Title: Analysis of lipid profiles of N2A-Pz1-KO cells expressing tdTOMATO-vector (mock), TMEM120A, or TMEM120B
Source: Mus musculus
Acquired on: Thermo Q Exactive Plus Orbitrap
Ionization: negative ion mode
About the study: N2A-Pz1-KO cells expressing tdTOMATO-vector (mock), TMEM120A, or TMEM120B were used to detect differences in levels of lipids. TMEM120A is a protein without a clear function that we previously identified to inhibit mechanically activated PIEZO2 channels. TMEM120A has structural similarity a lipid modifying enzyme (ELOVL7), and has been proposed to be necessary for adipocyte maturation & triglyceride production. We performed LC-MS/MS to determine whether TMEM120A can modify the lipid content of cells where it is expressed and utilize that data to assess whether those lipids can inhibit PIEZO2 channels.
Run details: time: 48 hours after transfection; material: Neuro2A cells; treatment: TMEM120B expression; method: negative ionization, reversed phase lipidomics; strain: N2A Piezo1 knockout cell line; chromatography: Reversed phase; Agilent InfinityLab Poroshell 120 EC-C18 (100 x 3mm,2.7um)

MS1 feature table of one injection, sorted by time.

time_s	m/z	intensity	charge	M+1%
559	319.228	5.6e4	-	-
559	551.032	5.0e4	-	-
559	306.026	4.5e4	-	-
559	804.292	4.3e4	-	-
560	205.160	2.1e5	1	20
560	690.301	7.9e4	-	-
560	440.277	7.6e4	-	-
561	710.366	4.7e4	-	-
561	296.008	4.3e4	-	-
561	209.990	4.3e4	-	-
562	261.042	2.8e5	-	-
562	339.290	9.4e4	-	-
562	311.201	5.6e4	-	-
562	566.310	4.2e4	-	-
562	338.132	4.1e4	-	-
563	996.617	1.1e5	-	-
563	218.033	4.5e4	-	-
563	467.244	4.3e4	-	-
563	327.156	4.2e4	-	-
563	800.357	1.1e5	1	48
563	237.041	5.9e4	-	-
564	718.353	2.4e5	1	40
564	530.301	1.3e5	-	-
564	995.614	1.7e5	-	-
564	971.614	1.6e5	1	42
564	557.321	1.1e5	-	-
564	612.305	7.0e4	-	-
564	485.267	6.0e4	-	-
565	480.309	2.7e5	1	29
565	226.058	2.1e5	-	-
565	223.170	1.4e5	-	-
565	616.362	1.4e5	1	41
565	233.045	6.9e4	-	-
565	698.364	5.8e4	-	-
565	367.162	5.1e4	-	-
565	225.061	5.1e4	-	-
565	1049.680	2.6e5	1	58
565	602.328	1.2e5	-	-
565	729.384	9.7e4	1	48
565	1094.656	8.7e4	-	-
565	412.343	8.0e4	-	-
565	232.049	6.9e4	-	-
565	622.334	6.9e4	-	-
565	506.306	6.9e4	-	-
565	295.189	6.4e4	-	-
565	1131.684	5.0e4	1	93
565	223.006	4.3e4	-	-
565	554.762	4.1e4	-	-
566	1022.632	1.2e5	-	-
566	242.176	1.0e5	-	-
566	211.170	9.0e4	-	-
566	1157.699	8.1e4	-	-
566	241.144	5.5e4	-	-
566	457.364	5.0e4	-	-
566	318.904	4.6e4	-	-
566	681.324	2.8e5	1	29
566	997.630	1.5e5	1	48
566	697.358	9.2e4	-	-
566	1103.632	5.8e4	-	-
566	318.214	5.1e4	-	-
566	275.203	4.2e4	-	-
567	686.366	4.7e4	-	-
567	698.426	4.1e4	-	-
567	608.296	3.3e5	1	37
567	365.165	6.2e4	-	-
567	763.328	5.4e4	-	-
567	523.304	4.2e4	-	-
568	443.263	8.9e4	-	-
568	1095.659	6.7e4	-	-
568	411.084	6.6e4	-	-
568	409.087	5.5e4	-	-
568	253.144	5.0e4	-	-
568	558.324	4.5e4	-	-
568	1021.629	2.0e5	-	-
568	401.142	1.7e5	-	-
568	216.038	1.0e5	-	-
568	319.210	9.1e4	-	-
568	1120.671	8.8e4	1	44
568	547.284	7.4e4	-	-
568	695.507	7.0e4	-	-
568	309.174	6.3e4	-	-
568	649.335	5.8e4	-	-
568	578.310	5.8e4	-	-
568	721.523	5.7e4	-	-
568	428.338	5.3e4	-	-
568	375.198	4.7e4	-	-
568	643.327	4.6e4	-	-
569	403.139	1.7e5	-	-
569	306.198	1.4e5	-	-
569	260.191	1.1e5	-	-
569	305.202	6.7e4	-	-
569	469.293	6.6e4	-	-
569	1019.635	6.1e4	-	-
569	1158.702	4.5e4	-	-
569	527.182	4.3e4	-	-
569	1046.653	4.1e4	-	-
569	1047.644	1.0e5	-	-
569	262.191	7.8e4	-	-
569	445.179	6.9e4	-	-
569	405.136	6.3e4	-	-
